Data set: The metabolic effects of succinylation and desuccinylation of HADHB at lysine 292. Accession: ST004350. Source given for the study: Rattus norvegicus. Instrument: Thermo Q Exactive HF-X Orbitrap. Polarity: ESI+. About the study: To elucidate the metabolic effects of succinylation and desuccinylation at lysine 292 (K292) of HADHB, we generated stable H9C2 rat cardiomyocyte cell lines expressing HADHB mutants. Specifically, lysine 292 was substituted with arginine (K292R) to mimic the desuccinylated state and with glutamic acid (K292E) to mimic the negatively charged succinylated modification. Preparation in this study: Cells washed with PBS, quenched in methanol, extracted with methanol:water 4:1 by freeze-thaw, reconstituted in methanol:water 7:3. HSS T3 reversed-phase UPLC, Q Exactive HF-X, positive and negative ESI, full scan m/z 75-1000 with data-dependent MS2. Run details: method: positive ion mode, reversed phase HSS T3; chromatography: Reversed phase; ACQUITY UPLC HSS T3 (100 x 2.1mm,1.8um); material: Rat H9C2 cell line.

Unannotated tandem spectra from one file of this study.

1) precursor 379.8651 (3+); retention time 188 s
strong (>30%): 120.0813 129.1017 84.0816 86.0969 104.0527
medium (5-30%): 147.1129 130.0868 227.1039 136.0622 84.0452 102.0550 316.9376 246.0915 110.0721 200.1387 276.1727 103.0550 87.0560 298.9280 121.0852 199.1067 407.2144 225.1035
weak (<5%): 260.1956 89.0607 505.2808

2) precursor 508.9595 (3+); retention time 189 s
strong (>30%): 129.1016 226.1552 136.0620
medium (5-30%): 173.1279 159.1134 187.1069 487.2908 127.0864 1000.5167 155.0808 120.0813 613.3442 400.2562 640.3268 343.2362 246.1820 201.1244 110.0719 283.1754 412.2189 130.1060 169.0965 1001.5389
weak (<5%): 586.3524 297.1956 183.1489 115.0866 227.1600 929.4916

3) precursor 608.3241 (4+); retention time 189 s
strong (>30%): 213.0881 226.1545 187.1071 427.1859 185.0935 226.1193
medium (5-30%): 378.8962 215.1030 244.1311 529.2952 195.1147 923.5224 183.1491 301.0330 852.4370 260.1978 240.1350 312.1532 201.1251 223.1556 251.1501 167.0824 187.0718 169.0966 230.1137 222.1250 963.4573 227.1044 284.1241 209.0919 170.0448 214.0905 433.9292 181.0963 1076.5066 437.2277

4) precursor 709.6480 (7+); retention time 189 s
strong (>30%): 344.1266 585.2540 830.8933 831.4078 355.1626 544.2029 442.2317 769.3886 424.2178 769.6342 916.3659 415.1608 656.3759 907.4656 525.2660 1042.5255 373.1743 787.3295 785.4120 619.3091 543.2656 638.3502 821.9155 601.2972 822.3964
medium (5-30%): 745.3760 826.4112 778.3710 391.1987 914.4608 773.8911 368.1945 341.1844 913.4523 514.2633 950.8060

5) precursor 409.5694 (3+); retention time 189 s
strong (>30%): 129.1018 86.0970
medium (5-30%): 102.0551 141.0653 227.1038 147.1129 159.0771 130.0869 199.1072 260.1971 441.2001 120.0813 341.2509 242.1849 197.1647 136.0758 187.0721 187.1074 183.1489 110.0722 124.0385 700.4036
weak (<5%): 136.0622 201.1243 96.0445 186.1250 210.1605 130.1060 323.2451

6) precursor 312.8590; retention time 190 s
strong (>30%): 229.9250 307.0539 204.1347 143.1183 130.0869 301.0329 199.1826 289.0403 181.0832 136.0622 130.1060
medium (5-30%): 170.9145 188.9258 226.1558 147.1131 225.0971 197.1017 130.0487 266.1602 145.0623 133.0860 187.1075 139.0865 167.9926 171.1138 227.2992 284.8297 230.1174 156.0769

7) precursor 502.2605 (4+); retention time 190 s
strong (>30%): 299.0628 226.1187 213.0881 569.2545 244.1299 207.1127 149.0452 147.1128 344.9755 159.0774
medium (5-30%): 209.0919 504.2945 187.0711 167.0561 185.0931 260.1965 197.1276 141.0649 215.1402 200.1396 415.0359 459.3290 468.7829 281.0541 936.5535 359.0326 1007.5827 157.1330 141.1032 549.2686 702.4524 560.8350 344.1259 184.1080 620.3029 504.8058

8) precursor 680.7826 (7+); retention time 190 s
strong (>30%): 585.2438 344.1260 582.9102 730.3586 697.3442 544.2048 543.2657 4720.2993 656.1310 722.3730 721.3736 512.2910 1550.9664 688.1257 769.3584 348.0657

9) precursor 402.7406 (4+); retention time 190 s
strong (>30%): 129.1019
medium (5-30%): 199.1068 141.0653 120.0804 227.1044 226.1553 159.0773 127.0866 400.2554 201.1216 112.0509 155.0811 130.1060 341.2656 360.8727 187.0718
weak (<5%): 183.1490 541.3133 242.1853 124.0388 441.1999 136.0622 187.1075

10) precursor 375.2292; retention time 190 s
strong (>30%): 129.1017 243.0898
medium (5-30%): 143.1182 170.0921 357.1180 285.0982 199.1826 147.1131 130.0869 141.1015 200.1397 130.1060 283.1753 213.0886 204.1347 136.0622 183.1491 266.1602 226.1558 339.1102 301.0385 171.1114 215.1402 287.0095 201.1250 216.8921 357.0761
weak (<5%): 243.1309 241.1609 156.0769 186.1250 223.1520 211.1452 171.0946 251.1500

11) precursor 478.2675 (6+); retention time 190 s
strong (>30%): 213.0882 226.1556
medium (5-30%): 200.1397 283.1754 584.3025 812.4118 294.1827 576.3487 270.1052 199.1072 201.1220 215.1030 312.1533 301.0218 430.2461 233.0608 214.0905 331.1290 497.2694 813.4070 455.2561 381.1389 228.1071 466.6115 265.1655 440.2465 426.1936 214.1174 284.1241 270.1814 224.1034 594.7664 454.7560 1300.5017 469.2847 478.2734

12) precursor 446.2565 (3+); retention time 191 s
strong (>30%): 129.1020 110.0711 103.0395 149.0225 195.0893
medium (5-30%): 104.0531 120.0813 308.1731 360.0264 133.0865 136.0622 101.0708 102.0551 185.0907 147.1131 161.1279 136.0758 225.0427 173.1283 144.1011 167.0823 227.1043 130.0869 444.2800 199.1072 359.0252 201.1219 534.2712 167.0545 130.0503 149.0456 274.2115 301.0329 178.0610 167.0939 226.1557

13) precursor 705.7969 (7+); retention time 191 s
strong (>30%): 569.2567 886.3605 887.9500 888.4600 530.1854 1105.5176 1319.6923 976.4938 887.3522 719.4017 591.3092
medium (5-30%): 1448.7162 888.9719 350.1313 835.4363 592.3138 757.3143 788.8972 1106.5443 984.5359 1000.5133 549.2687 344.1260 644.2604 977.5101 835.9290 830.4299 849.4527 818.4360 438.2404 770.3903 341.1845 879.4601 836.4481 773.3138 848.4436

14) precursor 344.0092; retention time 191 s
strong (>30%): 129.1019 183.1488 152.1440 132.1024
medium (5-30%): 199.1063 120.0810 293.2186 211.1452 136.0622 197.1641 336.1862 243.1716 227.1007 249.0990 311.2434 130.0662 342.2354 197.1047 322.0197 336.5173 155.0811 221.1015 133.0860 130.1060 294.2260 127.0865 214.0031 187.1432 130.0503 199.1796 242.1853

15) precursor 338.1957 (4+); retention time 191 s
strong (>30%): 110.0721 129.1019 251.1498
medium (5-30%): 104.0529 223.1555 213.0883 366.1766 241.1610 226.1555 147.1131 130.0871 264.1716 361.7132 143.0815 722.4157 625.3613 463.2329 397.2567 120.0814 255.1582 412.2536 435.2316 141.1014 260.1978 195.1115 510.3424 224.1765 185.0908 166.0602 348.1623 178.1324 201.1217 234.1209 326.1726 246.1539 115.0871

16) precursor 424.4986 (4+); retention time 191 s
strong (>30%): 129.1018
medium (5-30%): 226.1553 159.1133 136.0622 120.0816 127.0863 136.0758 161.0744 166.0853 189.0684 213.0885 187.1075 325.2257 237.1236 486.2887 130.0869 183.1490 147.1131 155.0811 197.1285 143.0815 251.1500
weak (<5%): 169.1343 130.0487 211.1452 227.1595 366.1777 173.1283 185.0908 141.1032

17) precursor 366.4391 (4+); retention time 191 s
strong (>30%): 129.1020 110.0709 120.0816 127.0867
medium (5-30%): 136.0622 104.0531 138.0551 156.0769 155.0811 213.0852 147.1131 226.1558 130.0853 253.1184 307.1925 166.0853 173.1283 285.1344 201.1220 384.1358 276.1718 130.1044 387.6841 326.0331 183.1490 174.0588 136.0741 431.2440 430.2364 294.1827 217.3454 402.7706 301.0441 138.0655 115.0869 562.2778

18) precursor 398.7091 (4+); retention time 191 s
strong (>30%): 120.0815 129.1018 136.0758 110.0722
medium (5-30%): 130.0871 136.0622 147.1131 183.1490 181.1329 211.1452 354.1390 119.0500 231.1137 213.1219 251.1500 127.0865 226.1558 185.0935 223.1556 253.0925 233.1295 121.0851 170.0614 157.0971 198.1246 116.0714 130.0503 156.0769 151.0861 159.0923 130.0662 130.1060 467.2179 166.0623 249.1243 137.0799

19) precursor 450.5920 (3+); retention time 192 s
strong (>30%): 110.0710 129.1020 104.0530 251.1499
medium (5-30%): 213.0854 226.1560 223.1555 141.1015 200.9327 722.4144 241.1611 463.2318 120.0815 147.1130 130.0871 366.1754 169.0967 435.2329 397.2573 497.3065 510.3408 260.1973 185.0908 625.3644 162.1027 276.6800 111.0744 136.0622 115.0869 264.1716 576.3188 201.1219 178.1349 166.0600 548.3162 326.1722

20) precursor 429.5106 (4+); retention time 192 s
strong (>30%): 129.1020 359.0255 183.1492 136.0624 199.1073
medium (5-30%): 211.1455 167.0548 149.0456 342.2377 360.0276 120.0815 137.0654 283.1100 227.1043 503.7724 226.1558 341.0153 127.0865 155.0811 245.1868 1049.6077 132.1026 390.7256 152.1443 342.9979 225.0427 594.3149 324.9866 130.1060 410.7042 249.0989 574.3190 187.1432 267.1090 1050.5939 470.3340

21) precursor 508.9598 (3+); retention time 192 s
strong (>30%): 129.1019 136.0622 226.1557
medium (5-30%): 187.1073 127.0865 173.1279 120.0813 1000.5137 110.0720 487.2938 155.0813 159.1138 400.2596 378.8975 283.1736 343.2367 201.1250 613.3450 640.3284 183.1490 115.0869 410.0260 130.1060
weak (<5%): 246.1831 169.0966 227.1595 130.0503 297.1901 1001.5329 137.0644 412.2184

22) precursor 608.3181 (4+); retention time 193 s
strong (>30%): 226.1555 226.1195 302.1483 213.0848 187.1085 183.1491 185.0908 378.8962 240.1350 529.2952
medium (5-30%): 199.1796 215.1030 227.1007 211.1419 205.0962 169.1344 167.0824 433.9292 325.2258 209.0919 169.0966 195.1118 464.7129 167.1172 199.1072 244.1270 187.0718 301.0386 323.1704 283.1753 188.0701 427.1872 381.1389 201.1251 183.1118 173.0550

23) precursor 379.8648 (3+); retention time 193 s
strong (>30%): 120.0814 129.1017 84.0816 86.0970 104.0529
medium (5-30%): 316.9382 136.0622 298.9300 130.0869 84.0452 110.0720 147.1125 227.1033 102.0551 200.1398 239.1275 89.0607 121.0851 246.0919 260.1977 103.0551 276.1718 407.2151 300.8815 505.2809 85.0846
weak (<5%): 87.0560 374.2366 130.1060 164.0567 225.1043 288.1402 402.7792

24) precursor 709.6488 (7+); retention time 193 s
strong (>30%): 344.1260 585.2546 830.8989 831.4139 442.2281 424.2151 355.1567 656.3655 544.2047 368.1945 822.3964 916.3637 773.8912 543.2656 415.1631 514.2633 773.6370 769.3812 785.3884 601.2973 716.2840 769.8854
medium (5-30%): 787.3295 774.1454 496.2472 386.2052 373.1820 778.3710 391.1987 655.7522 586.2481 958.5323 341.1845 754.7257 907.4950 497.2337

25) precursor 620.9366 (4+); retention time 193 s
strong (>30%): 226.1188 213.0881 240.1350 560.9197 185.0929 201.0881 216.1354 209.0915 585.2567 244.1301 330.8440 183.1487 222.1243 407.8510
medium (5-30%): 195.1113 215.1393 205.0963 199.1062 217.0797 195.0760 240.0990 199.0710 344.1250 208.1084 227.1023 313.1859 464.8935 183.0769 212.1036 173.0917 442.2282 187.0715 446.8808 424.2159 187.1451 184.1078

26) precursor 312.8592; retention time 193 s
strong (>30%): 229.9266 143.1188 204.1357 199.1794 167.9926 301.0385 266.1602 130.0853 181.0832
medium (5-30%): 226.1558 307.0539 145.0604 130.1060 171.1138 147.1131 225.0971 200.1397 247.9382 197.1017 130.0503 298.1771 188.9258 248.1479 170.9145 151.0861 203.1022 176.1181 155.0935 186.1250

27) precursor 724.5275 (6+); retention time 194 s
strong (>30%): 330.1285 298.1385
medium (5-30%): 955.5449 312.1178 369.1749 922.2285 1070.5785 1068.6257 355.2003 976.0354 976.5266 3031.0447 1070.0898 828.4554 672.3384 932.2610 978.9882 1071.0675 3009.4844 3334.8049 306.0227 779.7717 299.0580 430.1982

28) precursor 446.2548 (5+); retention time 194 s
strong (>30%): 183.1487 211.1450 227.1038 199.1069 360.0273 557.6682
medium (5-30%): 195.0883 557.3441 359.0253 308.1717 744.4375 197.1285 524.6591 324.2270 361.0273 590.3686 566.6689 201.1250 567.3211 524.3239 444.2801 743.4138 187.1460 187.0718 181.0963 169.1344 495.9506 533.9798 410.7043 558.0085 301.0329 503.7725 226.1521 517.7740 185.1638 567.0021

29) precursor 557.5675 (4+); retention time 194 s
strong (>30%): 183.1490 199.1069 227.1038 211.1450 226.1561 187.1437
medium (5-30%): 187.0718 215.1400 169.1340 324.2270 284.1241 185.1638 209.0919 213.0852 302.1349 623.8506 197.1285 155.0811 195.1118 524.6462 460.2392 181.0963 187.1075 743.4138 743.9144 744.4375 201.1220 228.1330 503.7725 590.3532 594.3150 737.4228 301.0329 638.3502 567.3356 185.0908

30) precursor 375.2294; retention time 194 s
strong (>30%): 129.1019
medium (5-30%): 243.0856 143.1187 199.1796 170.0924 226.1558 266.1602 301.0329 213.0886 147.1131 204.1347 283.1753 130.0869 141.1015 357.1196 130.1060 136.0622 200.1397 285.0982 179.0342
weak (<5%): 357.0688 167.1171 189.1071 155.1163 159.0901 238.0712

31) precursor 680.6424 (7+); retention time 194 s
strong (>30%): 2947.7119 355.1644 582.8950 1121.8351 783.4075 344.1329 415.1632 585.2438 730.3799 442.2265 803.3897 351.1604 352.8264 559.5258 350.4199 594.3151 950.7748 493.7292

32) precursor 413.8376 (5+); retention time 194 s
strong (>30%): 226.1557 344.9782 213.0852 201.1225 187.1079 155.0811 528.3422 427.1777 301.0330 382.2436 147.1131 184.0732
medium (5-30%): 283.1753 229.1164 302.8635 276.6800 169.0966 215.1030 185.0935 264.1671 183.1491 350.1664 241.1609 769.5186 195.1118 628.3409 215.1402 497.3051 412.2544 282.1906 330.1222 755.8397 358.1651 243.1350 440.7824 563.8413

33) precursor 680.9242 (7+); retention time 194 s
strong (>30%): 729.8716 585.2438 544.2184 774.1456 730.3799 378.8963 355.1572 479.2293 658.6824 674.3830 515.7816 618.8297 592.7319

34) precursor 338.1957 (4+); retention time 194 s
strong (>30%): 110.0720 129.1017 251.1496
medium (5-30%): 104.0529 223.1552 213.0881 241.1603 130.0868 226.1554 366.1765 147.1127 264.1705 463.2323 143.0815 361.7131 255.1581 435.2313 625.3773 397.2566 722.4139 141.1030 260.1985 185.0936 120.0815 510.3458 224.1766 195.1117 166.0623 234.1213 412.2565 178.1344 201.1245 115.0865 348.1628
weak (<5%): 576.3187 232.6488

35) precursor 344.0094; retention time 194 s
strong (>30%): 129.1018 183.1494 152.1443 185.1642 199.1067
medium (5-30%): 132.1025 120.0816 136.0622 293.2208 336.1862 211.1452 342.2422 263.1468 197.1641 213.1587 230.1586 227.1044 249.0990 311.2434 130.0646 245.1868 301.0497 130.0503 301.0161 215.0826 229.1573 226.1558 199.1796 267.1090 302.1462 170.0590

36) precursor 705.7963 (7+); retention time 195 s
strong (>30%): 887.9545 569.2555 888.4600 886.3600 530.1854 773.3138 888.9719 887.3807 1105.5571 592.3138 644.2780 719.4017 958.5006 1219.6449
medium (5-30%): 779.3978 1106.5443 1448.7162 976.4939 943.4529 770.3903 757.3367 835.4103 350.1383 879.9643 561.9204 643.2960 339.1639 549.2688 730.3375 3464.3618 697.3640 737.3585 619.2595 540.2875 510.3176

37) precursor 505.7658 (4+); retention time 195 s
strong (>30%): 226.1189 301.0610 207.1119 213.0884 569.2562 244.1304 299.0627 144.1010 209.0914 159.0772 187.0718 197.1285 149.0456 167.0569 161.1279 346.9737
medium (5-30%): 300.0653 200.1396 169.1344 215.1402 475.7903 716.4692 227.1044 185.1286 511.3090 418.9943 141.0655 155.0811 274.2164 157.1330 301.0217 473.3487 226.1558 141.1033 1021.5982 869.4941

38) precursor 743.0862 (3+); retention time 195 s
strong (>30%): 302.1343 199.1070 227.1039 183.1487 211.1445 187.0711 226.1189 213.0886
medium (5-30%): 155.0808 209.0912 324.2270 570.3066 181.0963 169.1344 226.1558 828.3784 205.0804 185.0935 919.4684 197.1285 284.1241 201.1220 200.1397 941.4649 195.1147 1055.5096 317.1501 639.8417 1246.6984 197.1641 648.8489 1218.6849 157.1330 183.1118 169.0966 594.3150

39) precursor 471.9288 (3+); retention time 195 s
strong (>30%): 129.1020
medium (5-30%): 102.0553 120.0802 110.0710 226.1558 499.2608 226.1191 253.1663 325.2253 757.3395 183.1493 211.1445 209.0918 130.0509 147.1131 130.0853 628.3069 127.0865 729.3423 130.1060 243.1431
weak (<5%): 115.0869 136.0758 213.0885 386.1725 356.2301 260.1977 155.0811 141.1014 201.1219 208.1086 500.2586

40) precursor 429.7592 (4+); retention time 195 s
strong (>30%): 129.1020 359.0258 183.1489 360.0276 136.0622 283.1091
medium (5-30%): 149.0458 199.1067 167.0546 211.1454 120.0815 342.2357 137.0673 361.0273 152.1443 136.0758 132.1026 227.1044 155.0520 225.0427 245.1868 503.7724 249.0989 180.0829 458.2635 301.0329 226.1558 342.9979 127.0865 341.0153 242.1853 594.3149 155.0811 1006.5535 221.1014 130.1060
